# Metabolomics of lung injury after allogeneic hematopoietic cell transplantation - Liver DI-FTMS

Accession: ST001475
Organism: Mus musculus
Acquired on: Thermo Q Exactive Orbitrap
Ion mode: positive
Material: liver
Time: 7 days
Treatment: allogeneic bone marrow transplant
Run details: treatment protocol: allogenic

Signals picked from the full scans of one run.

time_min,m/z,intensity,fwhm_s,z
1.05,795.631,3.1e6,65,-
1.05,735.573,2.1e6,177,-
1.05,781.557,1.1e6,27,-
1.05,796.567,5.8e5,43,-
1.23,933.794,4.9e5,38,-
1.40,805.665,6.8e5,43,-
1.58,867.843,6.1e5,32,-
1.67,932.845,5.4e5,91,-
1.76,931.778,7.2e5,48,-
1.76,743.533,6.7e5,140,-
1.76,888.800,6.4e5,48,-
1.85,782.569,2.3e7,65,-
1.85,838.614,4.5e6,27,-
1.85,906.829,3.2e6,59,-
1.85,921.773,2.2e6,86,-
1.85,736.576,1.1e6,355,-
1.85,815.699,8.9e5,75,-
1.85,950.806,7.5e5,43,-
1.85,889.801,6.8e5,38,-
1.85,887.789,5.8e5,75,-
1.94,817.624,4.3e6,134,-
1.94,906.775,1.1e6,86,-
1.94,948.799,9.0e5,91,-
1.94,919.865,6.8e5,54,-
1.94,752.607,6.4e5,177,-
1.94,891.811,5.9e5,38,-
2.12,947.788,9.0e5,86,-
2.12,897.869,8.9e5,151,-
2.12,931.842,8.5e5,59,-
2.21,780.554,1.6e6,43,-
2.21,793.556,9.0e5,102,-
2.21,950.812,6.7e5,81,-
2.30,834.572,6.9e5,124,-
2.30,685.624,6.2e5,102,-
2.39,795.631,3.1e6,48,-
2.39,769.557,2.2e6,32,-
2.48,783.573,1.6e7,172,-
2.48,818.627,3.4e6,285,1
2.48,882.750,1.2e6,59,-
2.48,931.778,7.3e5,91,-
2.48,794.636,6.6e5,75,-
2.48,789.515,6.0e5,156,-
2.48,793.569,5.4e5,70,-
2.57,915.854,8.7e5,70,-
2.57,777.641,6.7e5,38,-
2.66,775.559,6.4e5,124,-
2.66,497.343,5.6e5,70,-
2.66,530.403,5.5e5,38,-
2.66,500.353,5.2e5,48,-
2.75,445.120,6.8e5,75,-
2.75,809.569,6.2e5,102,-
2.84,921.773,2.1e6,48,-
2.93,905.761,8.6e5,32,-
2.93,849.651,5.8e5,38,-
2.93,611.544,5.5e5,22,-
3.02,173.449,1.0e6,167,-
3.11,898.874,6.3e5,43,-
3.20,795.631,2.6e6,32,-
3.20,790.537,7.9e5,54,-
3.29,948.799,8.1e5,118,-
3.38,793.554,8.7e5,91,-
3.38,777.640,7.7e5,48,-
3.38,304.248,6.3e5,75,-
3.56,782.569,2.2e7,70,-
3.56,880.810,1.4e7,188,-
3.56,838.614,4.7e6,183,-
3.56,928.832,1.0e6,75,-
3.56,901.817,6.5e5,81,-
3.56,932.828,5.5e5,54,-
3.64,906.775,1.0e6,59,-
3.64,815.695,7.0e5,188,-
3.64,847.645,6.6e5,118,-
3.64,738.647,6.4e5,102,-
3.73,850.772,3.3e6,156,-
3.73,393.286,6.2e5,102,-
3.73,952.815,5.6e5,43,-
3.82,817.624,3.7e6,108,1
3.82,882.751,1.2e6,118,-
3.82,897.870,9.8e5,210,1
3.82,947.788,9.2e5,65,-
3.82,931.841,8.8e5,54,-
3.82,919.869,5.5e5,65,-
3.91,915.852,9.0e5,118,-
3.91,839.626,5.3e5,70,-
4.00,777.640,6.9e5,48,-
4.18,863.822,1.3e6,65,-
4.18,796.567,6.4e5,81,-
4.27,772.585,6.7e5,188,-
4.27,790.559,6.4e5,48,-
4.27,849.651,5.4e5,59,-
4.36,880.809,1.4e7,86,-
4.36,906.775,9.8e5,38,-
4.36,931.834,9.0e5,177,-
4.36,948.800,8.7e5,75,-
4.36,908.781,8.5e5,91,-
4.36,777.641,8.0e5,65,-
4.36,809.569,7.2e5,54,-
4.36,203.081,6.9e5,231,-
4.36,886.765,6.9e5,65,-
4.36,611.544,5.2e5,54,-
4.54,244.263,7.4e5,199,-
4.54,476.307,5.1e5,65,-
4.63,445.120,5.1e5,32,-
4.72,906.829,3.2e6,81,-
4.72,927.812,2.3e6,172,-
4.72,735.573,1.8e6,65,-
4.72,952.815,6.8e5,59,-
4.72,497.343,6.4e5,108,-
4.72,919.870,6.4e5,91,-
4.72,906.751,6.2e5,81,-
4.81,782.569,2.3e7,81,-
4.81,880.806,1.4e7,54,-
4.81,795.631,3.1e6,113,-
4.81,781.557,1.3e6,188,-
4.81,914.850,1.1e6,339,1
4.81,908.779,1.0e6,167,-
4.81,905.763,9.7e5,145,-
4.90,742.596,7.0e5,183,-
4.90,775.559,6.4e5,75,-
4.90,868.839,5.7e5,124,-
5.08,849.651,5.7e5,54,-
5.08,912.796,5.5e5,38,-
5.17,793.555,1.0e6,145,-
5.26,906.829,3.1e6,43,-
5.26,931.841,9.4e5,108,-
5.26,918.754,7.2e5,253,-
5.26,919.758,6.8e5,38,-
5.26,901.725,5.9e5,65,-
5.26,863.780,5.9e5,124,-
5.35,782.569,2.4e7,38,1
5.35,880.805,1.5e7,124,-
5.35,795.631,3.3e6,54,-
5.35,906.824,3.2e6,237,-
5.35,833.588,2.9e6,269,-
5.35,769.557,2.2e6,172,-
5.35,863.821,1.6e6,102,-
5.35,780.554,1.5e6,54,-
5.35,737.580,1.4e6,376,-
5.35,882.750,1.3e6,43,-
5.35,432.280,7.5e5,167,-
5.35,899.878,7.3e5,75,-
5.35,786.505,7.2e5,495,-
5.35,738.647,7.1e5,48,-
5.35,911.792,6.4e5,177,-
5.35,869.373,6.1e5,75,-
5.35,931.818,5.6e5,48,-
5.44,948.799,8.6e5,59,-
5.44,388.254,8.5e5,172,-
5.44,932.791,7.1e5,140,-
5.44,848.648,6.3e5,231,-
5.62,735.573,2.0e6,113,-
5.62,947.789,8.5e5,151,-
5.71,793.556,9.8e5,81,-
5.71,931.779,8.5e5,253,-
5.80,906.774,1.2e6,48,-
5.80,805.665,7.0e5,285,-
5.80,932.845,6.9e5,151,-
5.80,886.765,6.1e5,81,-
5.88,906.823,3.2e6,145,-
5.88,815.698,7.9e5,237,-
5.88,789.515,6.4e5,48,-
5.97,782.569,2.3e7,32,-
5.97,899.789,1.5e7,301,-
5.97,906.826,3.4e6,210,-
5.97,833.588,3.1e6,91,-
5.97,921.773,2.4e6,134,-
5.97,769.557,2.1e6,113,-
5.97,790.538,8.2e5,210,-
5.97,772.585,7.7e5,177,-
5.97,933.858,7.2e5,81,-
5.97,932.844,7.0e5,43,-
5.97,867.843,6.4e5,215,-
5.97,809.569,6.4e5,194,-
5.97,752.607,5.6e5,59,-
6.06,818.631,3.3e6,27,-
6.06,781.557,1.2e6,183,-
6.06,905.763,1.0e6,54,-
6.06,915.851,1.0e6,204,-
6.06,897.871,9.4e5,151,-
6.06,888.801,9.0e5,167,-
6.06,860.770,7.9e5,70,-
6.06,950.816,7.2e5,118,-
6.06,936.750,7.1e5,59,-
6.06,863.780,6.6e5,27,-
6.06,953.827,6.3e5,75,-
6.06,868.839,6.2e5,32,-
6.06,376.259,6.0e5,75,-
6.06,834.572,5.8e5,108,-
6.15,777.641,6.9e5,27,-
6.42,173.449,1.0e6,48,-
6.51,789.515,6.4e5,38,-
6.51,775.559,6.0e5,27,-
6.60,931.842,1.1e6,91,-
6.78,738.647,6.9e5,38,-
6.87,838.614,4.6e6,108,-
6.87,909.785,1.2e6,226,-
6.87,906.775,1.1e6,54,-
6.87,908.781,8.5e5,54,-
6.87,916.863,7.9e5,156,-
6.87,904.833,7.6e5,134,-
